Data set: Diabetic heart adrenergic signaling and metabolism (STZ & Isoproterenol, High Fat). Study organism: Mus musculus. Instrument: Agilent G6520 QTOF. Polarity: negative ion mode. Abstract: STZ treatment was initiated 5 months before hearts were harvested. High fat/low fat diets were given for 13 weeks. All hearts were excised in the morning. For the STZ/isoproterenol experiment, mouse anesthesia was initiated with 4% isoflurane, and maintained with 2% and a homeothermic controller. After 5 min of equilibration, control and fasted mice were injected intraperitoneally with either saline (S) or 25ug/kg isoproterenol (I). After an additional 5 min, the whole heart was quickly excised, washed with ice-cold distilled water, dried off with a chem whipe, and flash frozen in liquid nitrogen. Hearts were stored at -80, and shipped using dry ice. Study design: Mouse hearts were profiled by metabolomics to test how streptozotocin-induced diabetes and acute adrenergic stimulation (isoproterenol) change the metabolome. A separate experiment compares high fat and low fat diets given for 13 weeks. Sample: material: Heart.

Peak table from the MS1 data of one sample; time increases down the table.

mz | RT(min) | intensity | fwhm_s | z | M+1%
259.923 | 16.40 | 6.1e2 | 21 | - | -
276.051 | 16.40 | 5.6e2 | 19 | - | -
311.907 | 16.42 | 7.1e2 | 15 | - | -
513.298 | 16.42 | 6.9e2 | 11 | - | -
312.909 | 16.43 | 1.2e3 | 17 | - | -
249.038 | 16.45 | 7.4e2 | 44 | - | -
176.898 | 16.47 | 1.1e3 | 21 | - | -
299.822 | 16.47 | 1.1e3 | 37 | - | -
352.858 | 16.47 | 6.7e2 | 15 | - | -
464.276 | 16.48 | 5.8e2 | 13 | - | -
477.270 | 16.50 | 7.3e2 | 13 | - | -
459.303 | 16.50 | 6.9e2 | 4 | - | -
304.172 | 16.52 | 6.4e2 | 59 | - | -
607.370 | 16.52 | 5.8e2 | 8 | - | -
274.053 | 16.53 | 9.8e2 | 85 | - | -
565.322 | 16.53 | 5.8e2 | 20 | - | -
607.380 | 16.53 | 5.7e2 | 8 | - | -
444.244 | 16.55 | 8.2e2 | 12 | - | -
416.268 | 16.55 | 8.1e2 | 9 | - | -
418.239 | 16.57 | 7.2e2 | 26 | - | -
473.282 | 16.58 | 1.1e3 | 39 | - | -
327.022 | 16.58 | 8.5e2 | 31 | - | -
255.826 | 16.58 | 7.5e2 | 7 | - | -
364.239 | 16.58 | 7.1e2 | 18 | - | -
211.932 | 16.58 | 5.6e2 | 31 | - | -
488.284 | 16.60 | 1.0e3 | 8 | - | -
188.939 | 16.60 | 8.8e2 | 34 | - | -
459.311 | 16.60 | 7.2e2 | 7 | - | -
431.280 | 16.60 | 5.8e2 | 16 | - | -
290.906 | 16.62 | 1.1e3 | 16 | - | -
275.223 | 16.62 | 7.9e2 | 10 | - | -
465.260 | 16.62 | 6.4e2 | 18 | - | -
289.062 | 16.62 | 6.0e2 | 12 | - | -
174.057 | 16.63 | 6.0e2 | 10 | - | -
275.107 | 16.63 | 5.8e2 | 30 | - | -
505.280 | 16.65 | 8.1e2 | 25 | - | -
120.039 | 16.65 | 7.3e2 | 42 | - | -
529.290 | 16.65 | 6.3e2 | 59 | - | -
513.296 | 16.67 | 6.9e2 | 53 | - | -
195.810 | 16.67 | 6.6e2 | 11 | - | -
347.211 | 16.67 | 6.5e2 | 40 | - | -
364.242 | 16.68 | 6.9e2 | 13 | - | -
174.061 | 16.68 | 6.8e2 | 9 | - | -
637.351 | 16.68 | 6.5e2 | 23 | - | -
116.960 | 16.70 | 1.0e3 | 19 | - | -
176.048 | 16.70 | 8.5e2 | 7 | - | -
464.278 | 16.70 | 6.1e2 | 7 | - | -
444.239 | 16.72 | 8.2e2 | 9 | - | -
299.822 | 16.72 | 8.1e2 | 18 | - | -
459.306 | 16.72 | 8.0e2 | 6 | - | -
314.907 | 16.72 | 6.3e2 | 46 | - | -
221.844 | 16.72 | 6.1e2 | 30 | - | -
350.860 | 16.72 | 5.7e2 | 14 | - | -
515.285 | 16.73 | 9.2e2 | 108 | - | -
671.336 | 16.73 | 6.6e2 | 20 | - | -
1040.032 | 16.73 | 5.8e2 | 50 | - | -
365.890 | 16.73 | 5.7e2 | 19 | - | -
327.026 | 16.75 | 9.1e2 | 10 | - | -
248.970 | 16.75 | 7.5e2 | 12 | - | -
361.190 | 16.75 | 5.7e2 | 41 | - | -
160.843 | 16.77 | 1.2e3 | 110 | - | -
603.962 | 16.77 | 1.0e3 | 145 | - | -
255.821 | 16.78 | 8.8e2 | 21 | - | -
693.972 | 16.78 | 6.7e2 | 37 | - | -
446.244 | 16.78 | 5.9e2 | 15 | - | -
491.267 | 16.80 | 9.1e2 | 13 | - | -
270.901 | 16.80 | 8.8e2 | 21 | - | -
492.322 | 16.82 | 6.1e2 | 10 | - | -
517.282 | 16.83 | 7.3e2 | 23 | - | -
490.288 | 16.83 | 7.0e2 | 18 | - | -
388.131 | 16.83 | 6.2e2 | 18 | - | -
294.890 | 16.85 | 9.3e2 | 28 | - | -
211.079 | 16.85 | 6.6e2 | 46 | - | -
473.286 | 16.87 | 1.1e3 | 12 | - | -
501.267 | 16.88 | 1.1e3 | 72 | - | -
445.277 | 16.88 | 7.3e2 | 7 | - | -
475.300 | 16.90 | 7.8e2 | 13 | - | -
432.265 | 16.90 | 5.8e2 | 10 | - | -
132.869 | 16.91 | 7.2e2 | 48 | - | -
436.281 | 16.91 | 5.7e2 | 7 | - | -
174.058 | 16.93 | 1.2e3 | 10 | - | -
156.949 | 16.93 | 1.1e3 | 23 | - | -
162.839 | 16.93 | 9.3e2 | 82 | - | -
306.077 | 16.93 | 8.7e2 | 18 | - | -
270.901 | 16.93 | 8.3e2 | 9 | - | -
275.103 | 16.93 | 6.5e2 | 12 | - | -
335.903 | 16.93 | 6.0e2 | 57 | - | -
176.898 | 16.95 | 1.2e3 | 46 | - | -
423.275 | 16.95 | 9.1e2 | 29 | - | -
352.863 | 16.95 | 7.0e2 | 10 | - | -
418.240 | 16.95 | 6.0e2 | 19 | - | -
465.255 | 16.96 | 6.9e2 | 26 | - | -
472.254 | 16.96 | 6.2e2 | 14 | - | -
396.864 | 16.98 | 7.9e2 | 40 | - | -
364.236 | 16.98 | 7.8e2 | 22 | - | -
477.271 | 16.98 | 7.2e2 | 6 | - | -
470.255 | 16.98 | 7.2e2 | 49 | - | -
116.962 | 17.00 | 1.1e3 | 19 | - | -
370.868 | 17.01 | 7.3e2 | 9 | - | -
345.091 | 17.03 | 1.2e3 | 79 | - | -
462.276 | 17.03 | 1.1e3 | 14 | - | -
505.283 | 17.03 | 7.2e2 | 14 | - | -
273.884 | 17.03 | 6.3e2 | 35 | - | -
671.338 | 17.03 | 5.7e2 | 67 | - | -
459.307 | 17.05 | 8.3e2 | 25 | - | -
419.280 | 17.05 | 5.9e2 | 13 | - | -
257.927 | 17.06 | 9.4e2 | 8 | - | -
450.308 | 17.06 | 9.1e2 | 7 | - | -
255.824 | 17.06 | 7.5e2 | 26 | - | -
365.223 | 17.06 | 6.0e2 | 4 | - | -
209.936 | 17.08 | 9.7e2 | 10 | - | -
270.904 | 17.08 | 9.4e2 | 13 | - | -
197.958 | 17.08 | 6.6e2 | 15 | - | -
352.859 | 17.08 | 6.5e2 | 37 | - | -
249.037 | 17.08 | 6.0e2 | 6 | - | -
472.247 | 17.08 | 5.6e2 | 14 | - | -
155.947 | 17.10 | 9.8e2 | 89 | - | -
617.348 | 17.10 | 8.7e2 | 120 | - | -
490.302 | 17.10 | 6.9e2 | 14 | - | -
491.263 | 17.13 | 1.0e3 | 12 | - | -
339.035 | 17.13 | 9.3e2 | 74 | - | -
517.280 | 17.13 | 6.4e2 | 14 | - | -
318.886 | 17.13 | 5.8e2 | 30 | - | -
490.292 | 17.15 | 6.6e2 | 5 | - | -
464.277 | 17.15 | 5.6e2 | 5 | - | -
828.991 | 17.16 | 1.2e3 | 328 | - | -
448.278 | 17.16 | 7.8e2 | 11 | - | -
637.343 | 17.16 | 6.0e2 | 14 | - | -
505.275 | 17.18 | 7.8e2 | 22 | - | -
474.272 | 17.18 | 5.9e2 | 18 | - | -
297.823 | 17.20 | 1.2e3 | 67 | - | -
311.906 | 17.20 | 9.1e2 | 51 | - | -
195.811 | 17.20 | 7.3e2 | 48 | - | -
967.004 | 17.20 | 5.9e2 | 81 | - | -
635.357 | 17.21 | 1.2e3 | 102 | 1 | 38
448.267 | 17.21 | 7.8e2 | 7 | - | -
249.039 | 17.21 | 6.4e2 | 11 | - | -
464.272 | 17.21 | 5.7e2 | 28 | - | -
335.903 | 17.23 | 7.1e2 | 35 | - | -
432.271 | 17.23 | 6.2e2 | 15 | - | -
197.903 | 17.25 | 6.1e2 | 76 | - | -
337.900 | 17.25 | 5.8e2 | 29 | - | -
233.059 | 17.26 | 9.6e2 | 13 | - | -
444.241 | 17.26 | 8.2e2 | 40 | - | -
404.232 | 17.26 | 6.0e2 | 49 | - | -
491.269 | 17.28 | 8.9e2 | 5 | - | -
136.892 | 17.30 | 9.8e2 | 95 | - | -
419.276 | 17.30 | 7.6e2 | 5 | - | -
637.349 | 17.30 | 6.4e2 | 33 | - | -
293.892 | 17.31 | 1.2e3 | 95 | - | -
1040.036 | 17.31 | 5.7e2 | 33 | - | -
423.277 | 17.33 | 1.1e3 | 46 | - | -
473.281 | 17.35 | 1.1e3 | 100 | - | -
501.265 | 17.35 | 1.0e3 | 10 | - | -
275.109 | 17.35 | 8.8e2 | 9 | - | -
299.820 | 17.36 | 1.2e3 | 104 | - | -
327.021 | 17.36 | 1.0e3 | 34 | - | -
448.275 | 17.36 | 6.1e2 | 8 | - | -
515.292 | 17.38 | 8.5e2 | 17 | - | -
488.284 | 17.40 | 1.2e3 | 55 | - | -
491.270 | 17.40 | 8.4e2 | 16 | - | -
432.266 | 17.43 | 8.7e2 | 43 | - | -
255.821 | 17.43 | 8.0e2 | 6 | - | -
174.059 | 17.43 | 7.9e2 | 60 | - | -
280.901 | 17.43 | 5.7e2 | 10 | - | -
219.846 | 17.45 | 9.4e2 | 75 | - | -
347.211 | 17.45 | 6.9e2 | 46 | - | -
330.919 | 17.45 | 5.7e2 | 11 | - | -
290.907 | 17.46 | 1.0e3 | 28 | - | -
270.906 | 17.46 | 9.3e2 | 7 | - | -
504.302 | 17.48 | 8.7e2 | 35 | - | -
156.950 | 17.50 | 8.8e2 | 6 | - | -
419.279 | 17.50 | 6.4e2 | 24 | - | -
617.348 | 17.51 | 8.1e2 | 103 | - | -
281.250 | 17.51 | 6.0e2 | 55 | - | -
365.888 | 17.53 | 8.3e2 | 13 | - | -
302.930 | 17.53 | 6.7e2 | 31 | - | -
141.017 | 17.53 | 6.4e2 | 22 | - | -
278.155 | 17.54 | 7.5e2 | 58 | - | -
418.237 | 17.54 | 7.0e2 | 23 | - | -
490.290 | 17.54 | 5.7e2 | 9 | - | -
257.822 | 17.56 | 9.9e2 | 17 | - | -
459.311 | 17.56 | 7.9e2 | 18 | - | -
289.909 | 17.58 | 1.1e3 | 32 | - | -
235.923 | 17.58 | 8.2e2 | 58 | - | -
306.076 | 17.58 | 7.5e2 | 25 | - | -
311.903 | 17.59 | 9.4e2 | 23 | - | -
255.825 | 17.61 | 8.6e2 | 12 | - | -
459.308 | 17.61 | 8.3e2 | 44 | - | -
215.913 | 17.61 | 6.6e2 | 19 | - | -
406.245 | 17.61 | 5.7e2 | 6 | - | -
476.333 | 17.63 | 1.1e3 | 111 | - | -
365.230 | 17.63 | 8.2e2 | 8 | - | -
273.885 | 17.63 | 6.8e2 | 44 | - | -
673.357 | 17.63 | 5.6e2 | 9 | - | -
370.872 | 17.64 | 7.5e2 | 15 | - | -
693.972 | 17.64 | 6.5e2 | 40 | - | -
255.821 | 17.66 | 8.0e2 | 12 | - | -
195.811 | 17.68 | 6.2e2 | 74 | - | -
221.842 | 17.68 | 6.2e2 | 42 | - | -
